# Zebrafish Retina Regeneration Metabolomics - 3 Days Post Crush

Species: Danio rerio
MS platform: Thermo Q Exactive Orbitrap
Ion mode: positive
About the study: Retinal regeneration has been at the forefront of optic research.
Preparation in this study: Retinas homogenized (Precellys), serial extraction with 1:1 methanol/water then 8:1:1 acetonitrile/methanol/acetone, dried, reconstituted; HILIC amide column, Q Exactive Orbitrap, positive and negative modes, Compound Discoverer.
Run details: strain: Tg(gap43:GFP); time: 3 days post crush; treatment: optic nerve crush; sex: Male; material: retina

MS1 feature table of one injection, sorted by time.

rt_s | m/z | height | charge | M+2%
43 | 341.305 | 1.1e6 | - | -
43 | 277.201 | 1.1e6 | - | -
43 | 134.060 | 1.0e6 | - | -
43 | 397.201 | 8.8e5 | - | -
43 | 249.105 | 8.1e5 | - | -
43 | 185.117 | 7.1e5 | - | -
43 | 277.216 | 6.7e5 | - | -
43 | 155.070 | 6.3e5 | - | -
43 | 395.277 | 5.9e5 | - | -
43 | 239.081 | 5.8e5 | - | -
43 | 260.128 | 5.7e5 | - | -
43 | 113.096 | 5.5e5 | - | -
43 | 111.044 | 5.3e5 | - | -
43 | 161.132 | 4.4e5 | - | -
43 | 323.222 | 4.2e5 | - | -
43 | 135.117 | 4.0e5 | - | -
43 | 293.211 | 4.0e5 | - | -
43 | 336.326 | 3.5e5 | - | -
44 | 277.180 | 3.5e6 | - | -
44 | 228.196 | 3.2e6 | - | -
44 | 339.289 | 1.5e6 | - | -
44 | 189.048 | 1.4e6 | - | -
44 | 253.154 | 1.4e6 | - | -
44 | 295.190 | 1.4e6 | - | -
44 | 291.180 | 1.4e6 | - | -
44 | 308.206 | 1.2e6 | - | -
44 | 249.133 | 1.2e6 | - | -
44 | 327.134 | 1.1e6 | - | -
44 | 255.159 | 1.1e6 | - | -
44 | 468.389 | 1.0e6 | - | -
44 | 327.253 | 8.3e5 | - | -
44 | 107.086 | 7.4e5 | - | -
44 | 142.123 | 7.3e5 | - | -
44 | 460.269 | 7.3e5 | - | -
44 | 127.112 | 7.1e5 | - | -
44 | 237.148 | 5.6e5 | - | -
44 | 95.086 | 5.0e5 | - | -
44 | 211.169 | 4.9e5 | - | -
44 | 99.044 | 4.7e5 | - | -
44 | 127.075 | 4.7e5 | - | -
